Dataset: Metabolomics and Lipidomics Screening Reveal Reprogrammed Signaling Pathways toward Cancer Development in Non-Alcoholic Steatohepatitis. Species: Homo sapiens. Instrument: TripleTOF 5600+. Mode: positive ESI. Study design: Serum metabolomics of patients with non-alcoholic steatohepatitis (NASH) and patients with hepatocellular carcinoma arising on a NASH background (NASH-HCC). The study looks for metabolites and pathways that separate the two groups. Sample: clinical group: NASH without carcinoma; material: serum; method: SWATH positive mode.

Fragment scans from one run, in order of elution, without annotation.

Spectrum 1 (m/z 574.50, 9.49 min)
main peaks (above 15% of base peak): 89.060,133.087,553.331,561.400,562.354,563.431,564.366,567.295,569.295,570.301

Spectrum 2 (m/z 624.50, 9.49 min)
main peaks (above 15% of base peak): 120.082,133.087,166.088,497.201,611.246,611.350,613.326,619.757,620.257,620.757

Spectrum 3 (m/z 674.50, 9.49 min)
main peaks (above 15% of base peak): 120.081,133.086,177.089,324.157,650.398,654.755,663.896,664.400,672.413,672.914

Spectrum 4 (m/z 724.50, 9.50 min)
main peaks (above 15% of base peak): 177.089,324.159,699.286,699.786,700.289,710.275,710.779,718.265,718.766,721.265

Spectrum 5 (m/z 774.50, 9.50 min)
main peaks (above 15% of base peak): 751.243,757.371,758.235,758.365,759.220,759.369,761.397,766.478,770.709,772.086

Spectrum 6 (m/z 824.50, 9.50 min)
main peaks (above 15% of base peak): 801.390,802.399,805.415,806.421,807.468,811.489,814.518,821.267,822.483,824.489

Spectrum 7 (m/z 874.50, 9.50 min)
main peaks (above 15% of base peak): 850.462,851.466,853.284,855.524,860.508,868.519,869.519,870.307,872.319,872.547

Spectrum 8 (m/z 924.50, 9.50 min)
main peaks (above 15% of base peak): 908.814,912.539,913.538,916.566,917.565,918.570,921.517,922.539
other peaks (below 15%): 908.557,909.309

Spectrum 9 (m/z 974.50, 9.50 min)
main peaks (above 15% of base peak): 953.330,956.559,957.579,958.603,960.589,961.592,962.569,964.589,965.559,969.309

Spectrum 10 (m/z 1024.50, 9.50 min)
main peaks (above 15% of base peak): 1000.597,1001.588,1005.561,1021.520,1022.527
other peaks (below 15%): 992.613,1002.600,1006.554,1013.990,1020.119

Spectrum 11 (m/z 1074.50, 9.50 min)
main peaks (above 15% of base peak): 740.288,869.330,926.341,927.349,1045.421,1046.426,1056.395,1057.393,1061.516,1065.557

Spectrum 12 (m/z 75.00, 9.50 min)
main peaks (above 15% of base peak): 59.051,69.044
other peaks (below 15%): 53.004,58.031,60.048,60.080,61.039,70.068,72.048,72.080

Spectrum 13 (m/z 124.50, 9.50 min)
main peaks (above 15% of base peak): 58.066,59.050,59.073,73.064,118.086
other peaks (below 15%): 65.040,70.065,72.081,91.055,121.034

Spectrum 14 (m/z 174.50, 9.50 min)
main peaks (above 15% of base peak): 70.065,84.957,130.079,133.062,135.041,149.024,160.084,162.111,163.037,170.091

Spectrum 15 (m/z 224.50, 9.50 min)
main peaks (above 15% of base peak): 73.064,91.055,93.070,131.106,149.024,165.056,205.157,207.160,217.108,220.177

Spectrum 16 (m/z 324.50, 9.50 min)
main peaks (above 15% of base peak): 133.089,227.115,255.111,273.124,274.113,301.135,309.124,315.135,317.112,321.132

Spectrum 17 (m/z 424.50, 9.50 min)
main peaks (above 15% of base peak): 89.061,133.087,177.113,221.138,295.104,406.250,409.188,410.233,415.254,421.240

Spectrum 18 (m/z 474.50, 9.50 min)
main peaks (above 15% of base peak): 89.058,133.084,177.111,341.016,445.119,453.208,458.788,459.222,459.282,467.301

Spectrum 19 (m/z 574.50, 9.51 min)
main peaks (above 15% of base peak): 133.084,553.319,562.344,563.246,563.420,564.358,567.293,568.284,569.296,570.293

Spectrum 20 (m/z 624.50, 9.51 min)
main peaks (above 15% of base peak): 120.082,166.088,497.202,610.188,611.242,611.337,613.320,619.756,620.256,620.758

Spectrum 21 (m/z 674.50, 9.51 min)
main peaks (above 15% of base peak): 133.087,177.090,650.398,650.900,652.383,655.380,663.901,664.400,672.413,672.914

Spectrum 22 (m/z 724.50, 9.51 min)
main peaks (above 15% of base peak): 177.087,324.156,698.781,699.280,699.779,700.281,710.270,710.769,718.255,718.754

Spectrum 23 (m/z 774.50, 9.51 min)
main peaks (above 15% of base peak): 751.237,757.366,758.381,759.224,760.222,761.397,762.403,766.486,771.475,772.466

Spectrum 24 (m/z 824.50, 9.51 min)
main peaks (above 15% of base peak): 801.388,802.386,805.409,806.405,807.453,809.342,816.112,816.503,821.518,824.489

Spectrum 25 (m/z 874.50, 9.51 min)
main peaks (above 15% of base peak): 850.481,851.462,855.518,856.515,857.330,868.503,869.527,872.541
other peaks (below 15%): 870.522,872.311

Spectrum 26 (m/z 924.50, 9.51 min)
main peaks (above 15% of base peak): 908.326,912.535,913.535,914.548,916.565,917.483,917.548,918.519,921.521,922.539

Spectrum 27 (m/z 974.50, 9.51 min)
main peaks (above 15% of base peak): 956.560,957.567,958.574,960.598,961.590,962.577,964.598,964.850,965.556,966.557

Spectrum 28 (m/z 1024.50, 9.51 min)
main peaks (above 15% of base peak): 1000.600,1001.599,1002.607,1005.562,1006.000,1006.494,1007.003,1021.520,1022.524
other peaks (below 15%): 1014.491

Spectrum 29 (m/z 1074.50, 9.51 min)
main peaks (above 15% of base peak): 926.339,1052.362,1056.420,1058.405,1059.259,1059.519,1059.751,1065.545,1066.546,1067.542

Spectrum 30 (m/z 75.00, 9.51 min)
main peaks (above 15% of base peak): 59.050,69.043
other peaks (below 15%): 53.000,55.054,58.059,60.080,61.040,65.037,72.043,72.080
